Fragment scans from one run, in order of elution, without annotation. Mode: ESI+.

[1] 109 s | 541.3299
104.1092, 14.3
184.0743, 2.8
236.9773, 2.3
240.0968, 1.5
321.2169, 4.9
339.2906, 4.8
342.6681, 1.2
445.1978, 3.4
445.2750, 1.7
457.1784, 2.1
457.2037, 5.8
500.1983, 3.8
501.2321, 1.4
504.2834, 4.0
504.3453, 16.8
511.7944, 8.2
539.6174, 3.7
541.3299, 100.0

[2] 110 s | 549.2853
59.0645, 14.0
162.9598, 0.7
183.0405, 1.8
184.0742, 10.4
185.0820, 1.7
435.1741, 2.4
490.2487, 6.5
491.2249, 1.3
504.3549, 0.6
505.3481, 1.7
549.2862, 100.0

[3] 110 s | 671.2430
116.9711, 8.4
134.9804, 2.3
152.9889, 7.4
195.0368, 100.0
544.3398, 4.7
671.2415, 69.4

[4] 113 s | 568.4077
104.1078, 2.5
184.0735, 29.7
433.2723, 2.0
485.2650, 2.2
492.3457, 6.2
507.2181, 4.0
509.2677, 2.3
510.3546, 100.0
568.4113, 7.7

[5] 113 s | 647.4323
86.0980, 10.2
104.1048, 11.2
125.0025, 9.9
157.1023, 8.3
184.0717, 43.3
184.0905, 6.0
185.0789, 30.0
195.0348, 14.4
343.1928, 100.0
464.3076, 9.5
464.3563, 9.5
504.3301, 19.8
507.2472, 5.0
645.3745, 22.4

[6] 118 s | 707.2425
104.1127, 1.2
125.0012, 3.2
166.0634, 2.0
184.0743, 17.0
217.0184, 7.6
324.9076, 2.5
327.2884, 1.6
427.0132, 26.9
445.0220, 2.6
457.1518, 100.0
492.3363, 1.3
510.3530, 1.5
511.5980, 2.2
512.3553, 3.2
513.2176, 50.4
513.3674, 7.3
604.1974, 2.4
707.2480, 81.3

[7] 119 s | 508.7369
104.1067, 87.2
173.0904, 22.8
184.0751, 100.0

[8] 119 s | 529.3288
86.0985, 1.6
104.1085, 13.8
162.9488, 4.5
184.0743, 2.9
240.1000, 2.0
316.9547, 3.2
327.2899, 3.7
376.0090, 2.9
433.1954, 1.7
433.2746, 2.1
445.2045, 4.7
473.1298, 5.0
473.1604, 1.8
492.2802, 6.2
492.3460, 15.6
492.3723, 2.9
499.7945, 9.8
529.3295, 100.0

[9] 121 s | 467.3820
59.0647, 51.3
59.0907, 3.4
83.0491, 1.2
116.9681, 1.4
117.0116, 5.5
195.0371, 7.1
213.0460, 0.9
260.0134, 4.1
261.0264, 1.0
450.3642, 5.4
467.3827, 100.0

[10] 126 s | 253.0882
58.8883, 1.1
59.0642, 41.9
59.0853, 1.1
88.9374, 2.0
114.9554, 2.4
116.9684, 79.2
134.9792, 6.9
152.9892, 3.1
195.0361, 100.0
253.0880, 9.0

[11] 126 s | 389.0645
116.9688, 32.7
134.9786, 5.3
152.9890, 2.4
195.0364, 100.0
329.0071, 1.5
371.0538, 17.9
389.0641, 5.7

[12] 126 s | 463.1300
116.9712, 15.5
149.0455, 18.3
195.0376, 18.7
207.0311, 50.2
211.1721, 5.9
223.0603, 56.5
225.0385, 6.1
265.0193, 17.8
266.9994, 28.5
281.0489, 100.0
281.0697, 6.9
297.0788, 8.2
297.0883, 22.9
299.0685, 9.4
341.0106, 7.6
355.0690, 31.6
371.1018, 27.0
380.9598, 10.7

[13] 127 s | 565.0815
116.9694, 2.9
195.0361, 26.0
268.9507, 3.3
295.0028, 1.7
310.9964, 5.4
329.0072, 13.9
353.0435, 2.4
371.0552, 100.0
565.0842, 7.4

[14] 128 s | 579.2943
59.0632, 4.8
195.0328, 20.0
371.0540, 15.5
385.2205, 15.8
465.1860, 28.9
497.2491, 23.9
579.2990, 100.0

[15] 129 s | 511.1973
104.1072, 1.5
104.1237, 1.0
105.1139, 0.8
184.0744, 13.6
185.0780, 2.0
214.9588, 2.1
390.9777, 4.8
450.9797, 3.4
455.1354, 35.7
492.3381, 2.2
511.2007, 100.0

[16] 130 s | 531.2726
86.0963, 3.0
119.0854, 31.4
125.0011, 23.7
133.0658, 5.8
166.0648, 5.3
184.0737, 100.0
341.3039, 6.6
342.3091, 5.0
342.3271, 3.0
347.3197, 3.0
397.1999, 3.6
471.1236, 7.0
471.3027, 4.7
472.2843, 5.9
472.3019, 22.5
472.3405, 4.7
490.2236, 4.8
531.2737, 55.1

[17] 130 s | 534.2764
119.1068, 2.1
147.0217, 3.0
195.0365, 2.6
244.9949, 12.1
271.2001, 4.1
279.1146, 1.0
321.0433, 15.0
377.0845, 3.2
377.0985, 15.0
433.1529, 100.0
475.2552, 5.9
489.2138, 7.2
534.2749, 59.9

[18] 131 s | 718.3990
184.0739, 31.0
506.3604, 3.1
524.3706, 100.0
718.3984, 19.8

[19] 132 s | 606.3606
104.1076, 5.2
146.9829, 6.1
184.0728, 15.2
217.0205, 5.7
240.1064, 3.4
266.0629, 4.0
341.3066, 2.7
350.0696, 2.7
412.0497, 3.2
443.2357, 3.7
487.2820, 19.9
490.3335, 5.9
503.2748, 2.6
508.3163, 5.2
546.3538, 43.8
554.3405, 2.7
588.3564, 5.6
606.3621, 100.0

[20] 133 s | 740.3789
146.9813, 3.0
341.3028, 2.4
487.2783, 18.2
544.6290, 1.0
546.3537, 100.0
740.3802, 15.2

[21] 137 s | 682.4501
104.1083, 11.8
203.0055, 8.1
206.0534, 4.2
262.0757, 4.5
447.2162, 4.4
459.2137, 3.2
487.2741, 11.1
502.7754, 5.1
503.2387, 5.3
524.7907, 7.4
546.3526, 21.7
554.3343, 100.0
562.3129, 19.7
605.1945, 7.0
622.2826, 3.9
622.3371, 37.6
664.2880, 3.0
682.4526, 48.3

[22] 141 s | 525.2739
60.0851, 2.0
86.0989, 5.7
87.1027, 1.3
104.1086, 23.1
105.1114, 6.0
125.0008, 9.0
166.0628, 2.9
184.0741, 100.0
185.0766, 30.3
258.1123, 2.3
259.1133, 1.1
341.3057, 2.2
342.3090, 7.4
448.2901, 2.6
506.3626, 3.6
507.3636, 46.5
523.7156, 6.1

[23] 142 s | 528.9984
87.1148, 10.2
105.1142, 15.9
125.0023, 39.7
126.0032, 5.1
127.0047, 3.1
184.0737, 100.0
184.9670, 11.1
185.0787, 60.0
186.0796, 73.2
342.3059, 15.2
343.3062, 15.2
508.3823, 43.1
526.3785, 12.5

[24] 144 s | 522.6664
86.0945, 2.3
104.1094, 22.8
125.0015, 6.1
166.0622, 2.8
184.0743, 100.0
193.1471, 2.3
459.2253, 1.8
504.3488, 22.2
506.3694, 30.2

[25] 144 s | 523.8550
86.0996, 2.1
104.1094, 16.5
125.0022, 3.4
166.0642, 2.2
184.0745, 85.3
258.1113, 6.0
341.3123, 9.2
447.2880, 8.5
506.3605, 100.0

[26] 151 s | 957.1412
104.1091, 13.2
524.3571, 4.2
543.3481, 12.9
546.3440, 49.7
546.3702, 4.3
547.3536, 15.1
616.1865, 18.3
816.0003, 15.8
816.0192, 35.6
839.4797, 10.7
957.1405, 100.0

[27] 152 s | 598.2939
104.1101, 7.6
162.9470, 3.3
203.1407, 0.9
203.1548, 0.9
219.1754, 51.1
314.9842, 5.7
459.2207, 6.9
506.3051, 5.8
538.2106, 3.0
538.2313, 29.6
542.2338, 1.5
562.3199, 15.4
598.2914, 100.0

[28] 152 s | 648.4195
104.1081, 1.1
124.9987, 0.6
184.0738, 25.2
469.2443, 0.5
485.2438, 0.6
529.3058, 0.5
532.3089, 2.0
563.3177, 0.5
588.2250, 1.2
588.3262, 1.6
619.1639, 1.6
648.4227, 100.0

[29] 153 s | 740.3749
104.1084, 2.0
184.0742, 1.2
397.0174, 1.2
400.0644, 1.2
487.2830, 19.1
546.3529, 100.0
680.3152, 1.5
680.3409, 1.5
740.3845, 37.5

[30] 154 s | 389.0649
116.9689, 33.6
134.9792, 5.2
152.9895, 2.3
195.0365, 100.0
329.0090, 2.0
371.0547, 17.3
389.0667, 5.8

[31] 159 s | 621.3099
104.1084, 0.6
184.0730, 13.1
324.9063, 3.3
353.1832, 11.5
353.2023, 2.3
427.0182, 3.8
561.1002, 2.9
561.1269, 2.9
565.2463, 11.4
621.3102, 100.0

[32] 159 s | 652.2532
184.0739, 100.0
184.0972, 16.5
524.3602, 9.3

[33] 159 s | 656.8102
337.0207, 3.1
393.0858, 2.3
394.0828, 1.6
471.1223, 1.8
525.1786, 5.7
525.2028, 1.8
526.1819, 5.5
527.1866, 5.6
581.2432, 32.6
582.2426, 5.1
583.2493, 29.7
584.2427, 1.9
637.3054, 100.0
638.3142, 2.7
639.3105, 79.9
648.2919, 3.7
654.3360, 12.0
656.8126, 13.1

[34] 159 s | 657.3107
393.0880, 3.0
394.1018, 1.2
395.0943, 1.3
525.1799, 3.3
526.1839, 2.7
527.1873, 3.5
528.1923, 6.3
581.2404, 8.0
582.2496, 7.0
583.2490, 9.5
584.2504, 29.4
616.1776, 3.9
637.3098, 20.6
638.3085, 19.0
639.3149, 7.3
640.3151, 100.0
654.3281, 3.3
655.3363, 3.6

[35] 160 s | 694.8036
184.0847, 1.8
525.1826, 7.5
579.5357, 100.0
581.2450, 31.1
637.3049, 56.7
637.3441, 3.3
656.2843, 29.5
659.2983, 3.4
663.8427, 5.1
686.2938, 26.4
692.6428, 5.2
694.8040, 49.7

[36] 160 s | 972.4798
525.1818, 1.7
581.2419, 12.2
637.3050, 100.0
638.3096, 1.1
654.3322, 30.2
972.4823, 28.3

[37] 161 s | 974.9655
393.0809, 1.2
525.1772, 2.9
581.2471, 18.2
635.2770, 2.3
637.3052, 100.0
638.2960, 1.1
638.3220, 3.5
639.3129, 2.7
640.3063, 1.5
641.3174, 2.1
654.3328, 14.7
655.3220, 1.2
656.3370, 1.2
659.2870, 60.4
659.3382, 1.9
660.4289, 1.6
966.4570, 1.9
974.9518, 76.3

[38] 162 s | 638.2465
337.0256, 7.3
338.0258, 4.1
393.0871, 6.1
394.0900, 5.6
469.1163, 2.4
470.1225, 4.3
525.1816, 8.7
526.1837, 26.0
581.2421, 17.9
582.2464, 100.0
636.2780, 1.2

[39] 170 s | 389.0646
116.9688, 32.3
134.9788, 4.6
152.9889, 2.6
195.0361, 100.0
329.0060, 1.7
371.0541, 18.8
389.0641, 5.8

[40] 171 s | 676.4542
184.0740, 13.1
498.1558, 1.2
557.1667, 4.6
616.1776, 100.0
617.1774, 1.5
618.1854, 2.0
676.4531, 49.5

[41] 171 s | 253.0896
59.0643, 39.0
88.9382, 2.3
114.9534, 2.9
116.9688, 72.0
134.9790, 6.0
152.9899, 3.5
195.0359, 100.0
253.0878, 8.5

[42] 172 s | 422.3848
57.0826, 7.3
89.0626, 9.1
97.1126, 1.4
99.1183, 2.8
133.0860, 9.6
151.0975, 13.0
169.2008, 1.8
195.0385, 23.2
254.9850, 6.6
261.1452, 4.5
301.2768, 36.0
319.2818, 100.0
321.2090, 28.1
339.1316, 7.6
405.3453, 12.1
405.3612, 19.5
422.3787, 35.0

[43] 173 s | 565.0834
116.9689, 3.0
195.0363, 25.2
268.9500, 3.4
295.0030, 1.1
310.9965, 5.7
329.0074, 14.2
353.0441, 2.6
371.0547, 100.0
565.0836, 7.4

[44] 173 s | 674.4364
184.0733, 25.4
441.9774, 2.5
441.9937, 1.0
555.1668, 5.5
557.1633, 6.2
614.1823, 39.2
614.2673, 5.1
615.1907, 4.1
615.3867, 2.3
616.1744, 83.7
616.2141, 1.2
618.0595, 1.2
638.1463, 3.5
656.3896, 1.8
674.4388, 100.0

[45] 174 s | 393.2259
113.1335, 6.5
115.0783, 6.6
116.9725, 2.9
149.0232, 100.0
150.0333, 4.0
167.0338, 10.6
195.0372, 16.9
217.0170, 2.9
232.9827, 6.0
261.1499, 8.9
293.0118, 5.6
310.9774, 6.6
351.2000, 6.2
374.9356, 3.8
374.9684, 3.8
375.0462, 5.1
376.2597, 34.5
393.2294, 36.2

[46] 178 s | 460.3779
194.0779, 12.8
195.0333, 3.7
195.0434, 6.4
196.0392, 3.7
264.1586, 8.5
313.2768, 12.2
313.2857, 4.6
323.2187, 4.7
441.9766, 11.0
460.3839, 100.0

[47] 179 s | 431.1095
116.9694, 19.2
152.9847, 2.5
195.0359, 63.0
237.0831, 100.0
431.1102, 8.5

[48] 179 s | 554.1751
73.0507, 3.6
207.0327, 11.6
223.0642, 25.9
267.0006, 18.7
281.0529, 26.2
297.0858, 5.8
299.0648, 1.5
315.0977, 1.6
339.0363, 1.3
341.0189, 6.0
355.0704, 57.4
369.9527, 1.6
371.1012, 100.0
429.0871, 2.3
445.1213, 3.2
519.1415, 4.7
537.1489, 6.9
554.1754, 13.7

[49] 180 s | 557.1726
223.0639, 11.6
224.0632, 12.8
225.0629, 13.0
267.9994, 10.0
268.9973, 10.9
270.0006, 11.6
281.0564, 8.5
282.0499, 12.9
283.0497, 15.2
356.0678, 15.8
357.0687, 32.5
358.0685, 49.4
372.1025, 49.9
373.1036, 44.0
374.0997, 100.0
448.1158, 8.5
540.1508, 14.2
557.1779, 35.9

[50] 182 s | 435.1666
116.9696, 20.1
165.0330, 16.7
183.0392, 22.2
183.0499, 6.7
184.0729, 15.1
195.0359, 100.0
229.0016, 62.8
256.9586, 9.9
314.9863, 50.6
352.1997, 32.0
357.9437, 7.0
374.9410, 12.6
374.9846, 7.2
375.0030, 19.8
379.1135, 19.9
379.1372, 7.2
417.1613, 7.6
435.1731, 86.7

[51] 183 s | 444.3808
59.0642, 31.5
59.0740, 21.6
184.0716, 24.0
195.0350, 9.0
309.2130, 32.5
310.2123, 93.5
328.2298, 5.8
361.2205, 6.1
444.3820, 100.0

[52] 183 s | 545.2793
98.9847, 1.6
144.9434, 2.3
159.0209, 1.7
165.0319, 6.0
183.0407, 16.7
184.0737, 2.3
195.0378, 4.9
201.0427, 3.3
229.0023, 44.2
351.2994, 2.1
361.1039, 2.1
379.1046, 14.4
435.1703, 100.0
441.2158, 1.4
486.9593, 2.0
487.0044, 1.5
545.2820, 40.6

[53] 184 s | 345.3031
57.0729, 3.6
59.0649, 1.9
67.0602, 2.1
71.0891, 4.1
83.0871, 3.7
95.0892, 4.6
97.1022, 1.2
123.1225, 2.1
165.1691, 3.3
253.2536, 17.5
268.1695, 2.1
271.2553, 2.1
285.0678, 3.2
327.2916, 100.0
328.0762, 11.5
328.2974, 4.6
345.3049, 18.8

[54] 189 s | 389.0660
116.9688, 32.5
134.9784, 4.2
152.9896, 2.3
195.0359, 100.0
329.0050, 2.5
371.0532, 18.2
389.0650, 6.0

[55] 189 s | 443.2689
112.9913, 1.4
116.9701, 3.6
131.0038, 1.2
195.0340, 3.5
309.2085, 100.0
323.2259, 6.2
327.2192, 10.0
327.2362, 1.8
341.2504, 2.3
365.2304, 1.5
383.2433, 11.7
443.2672, 85.7

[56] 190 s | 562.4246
104.1088, 4.8
124.9983, 1.0
184.0708, 2.0
217.0182, 100.0
218.0213, 24.1
352.3170, 1.3
367.2755, 3.7
367.2963, 1.1
368.2826, 10.7
431.2687, 2.2
488.2544, 3.2
501.2692, 1.6
502.2808, 8.9
502.3767, 2.4
521.2461, 2.1
544.4185, 1.3
562.4219, 79.5

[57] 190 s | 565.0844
116.9688, 5.1
195.0360, 23.4
210.9103, 1.0
252.9598, 1.1
268.9465, 7.3
294.9972, 1.5
310.9975, 4.0
329.0009, 10.3
353.0403, 5.5
371.0530, 100.0
527.1870, 3.4
565.0802, 10.6

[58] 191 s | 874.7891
104.1068, 1.8
184.0740, 20.2
530.2651, 3.0
575.4982, 29.2
577.5192, 27.9
590.3412, 2.8
601.5126, 30.7
601.5432, 5.2
603.5244, 3.3
689.6447, 7.1
802.4620, 8.4
802.4912, 1.8
815.4523, 2.2
820.5486, 1.9
838.5386, 7.9
856.5604, 26.1
857.7565, 3.4
874.7816, 100.0

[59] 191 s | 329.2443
57.0749, 2.9
71.0888, 3.2
85.1096, 4.7
174.9897, 6.7
232.9782, 3.9
329.2480, 100.0

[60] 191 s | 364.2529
71.0879, 2.2
85.1037, 3.7
96.0890, 1.0
125.1257, 1.2
234.0160, 1.2
253.2490, 1.9
254.2527, 2.5
255.2589, 6.7
273.2619, 3.0
323.2266, 100.0
323.2680, 1.4
327.2892, 4.3
327.3011, 1.4
328.2956, 3.9
329.2980, 47.8
341.2337, 11.1
347.3077, 31.2
347.3330, 1.2

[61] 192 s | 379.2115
55.0591, 1.9
57.0765, 2.0
113.1344, 8.3
121.0309, 6.4
149.0246, 100.0
219.1723, 3.9
249.0727, 12.3
261.1467, 6.3
338.2050, 27.5

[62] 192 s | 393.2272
71.0900, 3.9
113.1322, 1.5
121.0274, 7.1
149.0231, 70.2
167.0363, 10.2
184.0723, 10.1
195.0343, 1.3
199.0340, 3.9
201.0511, 1.3
217.0186, 48.9
261.1504, 6.7
306.9301, 18.7
351.0004, 7.0
351.3176, 7.0
352.3111, 100.0
376.2561, 9.0
393.2219, 21.5

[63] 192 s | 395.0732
98.9414, 6.3
114.9338, 1.6
140.9882, 13.8
158.9971, 4.4
200.0433, 1.0
201.0445, 100.0
219.0532, 6.5
232.9863, 1.7
233.9897, 2.2
395.0751, 62.1

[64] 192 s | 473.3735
116.9677, 30.5
189.1006, 31.4
195.0338, 47.9
256.0293, 4.6
279.0861, 4.8
309.2084, 10.1
309.2167, 15.1
310.2150, 32.7
384.2509, 11.2
420.2203, 35.2
430.3311, 11.9
455.3961, 48.4
455.4206, 18.3
473.3752, 100.0

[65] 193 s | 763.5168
309.2106, 14.8
327.2245, 1.8
365.2402, 0.7
367.2808, 0.7
383.2481, 8.4
401.2578, 8.1
419.2219, 8.9
419.2919, 0.7
427.0104, 0.7
443.3058, 0.5
475.3025, 1.1
635.4905, 11.9
653.5004, 19.4
690.4434, 0.9
705.4696, 2.2
727.5419, 23.6
761.1074, 1.1
763.5120, 100.0

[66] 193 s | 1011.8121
309.2094, 5.0
383.2472, 1.9
401.2552, 1.4
635.4996, 2.5
653.5010, 1.9
665.3989, 1.9
667.5166, 90.3
685.5296, 1.2
727.5399, 11.6
1011.8079, 100.0

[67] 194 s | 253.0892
59.0649, 42.0
88.9389, 3.0
114.9531, 3.7
116.9692, 75.4
134.9795, 6.5
152.9904, 3.3
195.0365, 100.0
253.0902, 8.3

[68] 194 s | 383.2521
155.0819, 1.1
309.2103, 2.7
323.0761, 1.6
323.2263, 100.0
324.2307, 6.4
341.2356, 9.3
383.2536, 12.6

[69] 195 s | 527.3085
109.1010, 9.3
123.1228, 26.3
133.1029, 20.5
193.1204, 4.1
232.9859, 4.5
239.1043, 20.6
301.2174, 48.2
333.2032, 10.8
467.2478, 48.1
481.3078, 100.0

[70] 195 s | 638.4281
59.0651, 31.2
60.0918, 1.6
232.9810, 2.4
253.9921, 1.6
323.2544, 1.8
444.2573, 5.4
444.2781, 2.2
464.9972, 5.5
504.2476, 13.3
517.2599, 2.3
518.2583, 21.1
525.1846, 4.7
578.2731, 10.5
578.3099, 5.6
582.2496, 13.0
603.0937, 6.3
638.4296, 100.0

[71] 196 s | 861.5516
104.1086, 3.1
184.0734, 3.4
503.2376, 7.2
503.2664, 1.7
517.2563, 10.9
517.2820, 8.9
577.2769, 41.1
577.3115, 4.9
667.1610, 3.9
801.4417, 4.3
801.5134, 15.0
843.5932, 4.4
861.5453, 100.0

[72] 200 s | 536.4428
59.0642, 7.3
140.0702, 3.8
164.0723, 1.6
176.0719, 2.8
414.3747, 3.3
416.4004, 1.6
424.3660, 1.3
432.3838, 1.7
442.3675, 10.4
460.3787, 29.7
476.8830, 2.3
478.3893, 100.0
536.4412, 73.3

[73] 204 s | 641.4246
184.0719, 1.3
195.0334, 1.3
203.1466, 3.2
219.1748, 100.0
219.1951, 6.1
565.0754, 2.3
565.0969, 2.3
624.3875, 11.7
624.4177, 2.4
641.4256, 66.1

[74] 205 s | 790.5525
184.0736, 16.7
605.5472, 8.7
772.5486, 21.9
788.0411, 0.9
790.5584, 100.0

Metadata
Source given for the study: Homo sapiens/Rattus norvegicus
Sample: method: QTOF positive mode
Dataset: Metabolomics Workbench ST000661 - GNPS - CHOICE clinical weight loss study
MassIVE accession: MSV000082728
